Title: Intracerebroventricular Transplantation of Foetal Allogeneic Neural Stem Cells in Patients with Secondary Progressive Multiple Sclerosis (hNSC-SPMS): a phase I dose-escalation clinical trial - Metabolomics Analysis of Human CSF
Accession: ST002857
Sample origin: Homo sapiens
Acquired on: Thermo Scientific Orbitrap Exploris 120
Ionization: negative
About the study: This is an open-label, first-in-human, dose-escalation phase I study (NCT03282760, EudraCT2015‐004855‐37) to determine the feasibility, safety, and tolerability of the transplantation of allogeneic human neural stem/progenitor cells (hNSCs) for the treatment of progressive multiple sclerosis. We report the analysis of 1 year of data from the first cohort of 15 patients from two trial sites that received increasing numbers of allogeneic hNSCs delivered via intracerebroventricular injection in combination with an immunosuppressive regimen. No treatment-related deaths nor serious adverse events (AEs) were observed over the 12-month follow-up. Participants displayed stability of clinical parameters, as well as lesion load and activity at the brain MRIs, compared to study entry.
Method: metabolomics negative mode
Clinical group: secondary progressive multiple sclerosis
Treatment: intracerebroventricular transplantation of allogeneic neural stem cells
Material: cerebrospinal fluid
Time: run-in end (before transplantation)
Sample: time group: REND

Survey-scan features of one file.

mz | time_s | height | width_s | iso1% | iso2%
199.8972 | 229 | 1.8e5 | 2 | - | -
173.0091 | 229 | 1.0e5 | 3 | - | -
575.1034 | 229 | 1.0e5 | 2 | - | -
164.8891 | 229 | 9.9e4 | 1 | - | -
158.9931 | 229 | 9.7e4 | 2 | - | -
436.8205 | 229 | 8.4e4 | 2 | - | -
143.9156 | 229 | 7.8e4 | 4 | - | -
143.1078 | 229 | 7.8e4 | 7 | - | -
158.9254 | 229 | 6.8e4 | 2 | - | -
191.0198 | 229 | 4.9e5 | 20 | - | -
257.1758 | 229 | 4.7e5 | 1 | - | -
157.1234 | 229 | 3.7e5 | 4 | - | -
88.9881 | 229 | 2.3e5 | 4 | - | -
354.8518 | 229 | 1.8e5 | 2 | 25 | -
339.7963 | 229 | 1.8e5 | 13 | - | -
274.8796 | 229 | 1.1e5 | 5 | - | -
204.9040 | 229 | 1.0e5 | 2 | - | -
165.0194 | 229 | 1.0e5 | 4 | - | -
290.9033 | 229 | 8.2e4 | 2 | - | -
325.1844 | 229 | 7.2e4 | 2 | - | -
572.1038 | 229 | 7.2e4 | 2 | - | -
162.8935 | 230 | 5.9e5 | 4 | - | -
135.8948 | 230 | 5.8e5 | 9 | - | -
340.7960 | 230 | 3.8e5 | 14 | 16 | 37
160.8927 | 230 | 3.7e5 | 4 | - | -
159.8939 | 230 | 3.3e5 | 4 | - | -
234.8722 | 230 | 2.3e5 | 6 | - | -
161.8941 | 230 | 2.0e5 | 4 | - | -
158.8931 | 230 | 1.9e5 | 4 | - | -
346.0558 | 230 | 1.4e5 | 4 | - | -
574.1045 | 230 | 8.1e4 | 2 | - | -
202.9033 | 230 | 7.7e4 | 2 | - | -
240.8708 | 230 | 4.3e5 | 5 | - | -
171.1391 | 230 | 4.2e5 | 2 | - | -
237.8712 | 230 | 3.0e5 | 3 | - | -
238.8701 | 230 | 2.8e5 | 6 | - | -
338.7953 | 230 | 2.6e5 | 14 | - | -
337.7965 | 230 | 2.5e5 | 13 | - | -
334.7975 | 230 | 2.3e5 | 13 | - | -
239.8714 | 230 | 1.8e5 | 4 | - | -
242.8727 | 230 | 1.7e5 | 5 | - | -
818.5556 | 230 | 1.6e5 | 4 | 56 | -
149.9447 | 230 | 7.0e4 | 7 | - | -
269.2487 | 230 | 6.8e4 | 8 | - | -
156.8949 | 230 | 2.9e5 | 4 | - | -
132.9002 | 230 | 2.7e5 | 9 | - | -
164.8955 | 230 | 2.2e5 | 5 | - | -
236.8705 | 230 | 1.5e5 | 6 | - | -
794.5547 | 230 | 6.7e4 | 4 | - | -
137.8919 | 231 | 2.0e5 | 8 | - | -
269.2122 | 231 | 1.7e5 | 7 | - | -
271.2279 | 231 | 1.0e5 | 4 | - | -
130.9312 | 231 | 3.1e5 | 5 | - | -
172.9579 | 231 | 1.9e5 | 11 | - | -
147.9466 | 231 | 1.5e5 | 9 | - | -
336.7958 | 231 | 1.3e5 | 14 | - | -
185.1547 | 231 | 1.2e5 | 2 | - | -
426.0221 | 231 | 1.0e5 | 16 | - | -
114.9361 | 231 | 4.6e5 | 4 | - | -
132.9294 | 231 | 1.6e5 | 5 | - | -
241.0743 | 231 | 8.0e4 | 12 | - | -
352.8562 | 231 | 7.7e4 | 7 | - | -
114.9342 | 232 | 5.1e5 | 5 | - | -
199.1704 | 232 | 1.7e5 | 2 | 19 | -
132.9235 | 232 | 8.1e4 | 8 | - | -
94.9806 | 232 | 3.6e5 | 4 | - | -
116.9343 | 232 | 1.9e5 | 8 | - | -
196.9101 | 232 | 7.8e4 | 9 | - | -
264.9520 | 233 | 2.2e5 | 19 | - | -
241.2173 | 233 | 1.5e5 | 13 | 19 | -
632.1728 | 233 | 4.3e5 | 4 | 37 | 8
329.2698 | 233 | 4.0e5 | 3 | - | -
379.2521 | 233 | 1.6e5 | 3 | 26 | -
383.1895 | 234 | 7.5e5 | 3 | 19 | -
118.9269 | 234 | 3.0e5 | 12 | - | -
225.1860 | 234 | 1.1e5 | 2 | - | -
365.2672 | 234 | 9.1e4 | 3 | - | -
674.1831 | 234 | 8.8e4 | 3 | 56 | -
213.1860 | 234 | 1.1e5 | 4 | - | -
221.0667 | 234 | 1.4e5 | 24 | - | -
78.9591 | 234 | 1.0e5 | 5 | - | -
330.2732 | 234 | 9.2e4 | 3 | - | -
389.0765 | 234 | 9.2e4 | 19 | - | -
118.9328 | 234 | 9.1e4 | 18 | - | -
195.9058 | 234 | 6.7e5 | 11 | - | -
192.9114 | 234 | 2.5e5 | 4 | - | -
339.0028 | 234 | 1.2e5 | 10 | - | -
93.0207 | 234 | 1.2e5 | 6 | - | -
236.8874 | 234 | 7.0e4 | 16 | - | -
130.9312 | 235 | 1.8e5 | 4 | - | -
272.8832 | 235 | 4.0e5 | 8 | - | -
273.8831 | 235 | 1.0e5 | 7 | - | -
196.9045 | 235 | 8.4e4 | 4 | - | -
96.9697 | 235 | 3.8e5 | 19 | - | -
227.2017 | 235 | 2.3e5 | 15 | - | -
176.8953 | 235 | 7.6e4 | 9 | - | -
96.9601 | 237 | 3.4e5 | 3 | - | -
272.8202 | 238 | 9.3e4 | 16 | - | -
218.8519 | 239 | 1.1e5 | 10 | - | -
78.9591 | 239 | 9.0e4 | 6 | - | -
